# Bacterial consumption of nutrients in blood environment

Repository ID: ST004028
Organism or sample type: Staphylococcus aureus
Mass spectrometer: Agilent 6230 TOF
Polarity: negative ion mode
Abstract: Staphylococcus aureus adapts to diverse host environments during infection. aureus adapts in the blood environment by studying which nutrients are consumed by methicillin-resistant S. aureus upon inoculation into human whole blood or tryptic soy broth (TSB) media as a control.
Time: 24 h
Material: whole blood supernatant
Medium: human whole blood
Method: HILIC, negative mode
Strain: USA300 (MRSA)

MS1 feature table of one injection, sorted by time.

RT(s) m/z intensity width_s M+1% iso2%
83 1075.047 1.2e4 4 - -
83 1077.048 1.2e4 6 - -
83 755.019 1.2e4 4 - -
83 745.017 1.1e4 5 - -
83 783.021 1.1e4 6 - -
84 218.966 2.6e4 7 - -
84 300.035 2.1e4 9 - -
84 443.000 1.5e4 6 - -
84 572.998 1.4e4 6 - -
84 793.021 1.3e4 7 - -
85 309.999 2.3e4 11 - -
86 129.049 3.1e4 6 - -
86 308.994 2.9e4 6 - -
86 484.096 1.2e4 4 - -
87 453.028 2.9e4 7 - -
87 439.011 2.7e4 5 - -
87 325.005 2.6e4 6 - -
87 196.957 2.4e4 5 - -
87 252.018 1.7e4 5 - -
87 410.998 1.5e4 4 - -
87 390.994 1.2e4 5 - -
87 409.000 9.7e3 4 - -
88 252.904 2.7e4 8 - -
88 532.839 2.5e4 8 - -
88 296.986 2.5e4 5 - -
88 224.023 2.4e4 6 - -
88 216.927 2.1e4 6 - -
88 156.924 2.0e4 8 - -
88 254.905 1.5e4 5 - -
88 434.864 1.4e4 7 - -
88 750.776 1.4e4 6 - -
88 212.911 1.4e4 13 - -
88 652.799 1.2e4 6 - -
89 180.836 3.2e4 4 - -
89 114.933 2.7e4 6 - -
89 700.869 2.6e4 6 - -
89 286.982 2.4e4 8 - -
89 798.845 2.1e4 8 - -
89 169.833 1.8e4 6 - -
89 157.047 1.8e4 4 - -
89 342.050 1.8e4 6 - -
89 287.047 1.8e4 5 - -
89 477.214 1.6e4 8 - -
89 197.007 1.4e4 5 - -
89 167.835 1.3e4 6 - -
89 1053.873 1.3e4 5 - -
89 455.008 9.9e3 6 - -
90 152.002 3.1e4 3 - -
90 495.177 3.0e4 3 - -
90 465.172 2.8e4 6 - -
90 1055.892 2.7e4 10 - -
90 140.994 2.5e4 4 - -
90 491.229 2.3e4 14 - -
90 105.018 2.3e4 4 - -
90 181.044 2.1e4 4 - -
90 1175.071 2.1e4 4 - -
90 512.154 1.9e4 4 - -
90 79.957 1.7e4 3 - -
90 505.243 1.6e4 8 - -
90 126.989 1.5e4 7 - -
90 238.070 1.4e4 4 - -
90 597.288 1.2e4 6 - -
90 457.108 9.3e3 6 - -
90 498.910 7.7e3 4 - -
91 514.283 2.8e4 4 - -
91 493.209 2.6e4 9 - -
91 619.287 2.4e4 5 - -
91 117.017 2.2e4 6 - -
91 650.962 2.2e4 4 - -
91 596.883 2.0e4 9 - -
91 145.012 1.9e4 7 - -
91 599.318 1.8e4 5 - -
91 748.940 1.5e4 4 - -
91 787.316 1.1e4 4 - -
91 480.194 1.0e4 8 - -
91 471.122 7.4e3 10 - -
92 601.054 2.2e4 4 - -
92 284.986 2.2e4 19 - -
92 694.861 1.8e4 10 - -
92 413.098 1.6e4 11 - -
92 531.004 1.5e4 9 - -
92 643.105 1.4e4 12 - -
92 154.966 1.4e4 9 - -
92 459.949 1.3e4 3 - -
92 428.089 1.3e4 9 - -
92 545.129 1.2e4 15 - -
92 327.055 9.1e3 8 - -
92 526.077 8.5e3 5 - -
93 426.127 3.3e4 4 - -
93 494.098 1.2e4 6 - -
93 92.006 8.0e3 10 - -
94 479.021 2.7e4 7 - -
94 524.103 1.9e4 6 - -
94 558.930 1.8e4 6 - -
94 555.210 1.7e4 13 - -
94 653.190 1.4e4 9 32 -
94 680.857 1.4e4 4 - -
94 700.173 1.4e4 8 - -
94 552.085 1.1e4 4 - -
94 62.963 1.0e4 11 - -
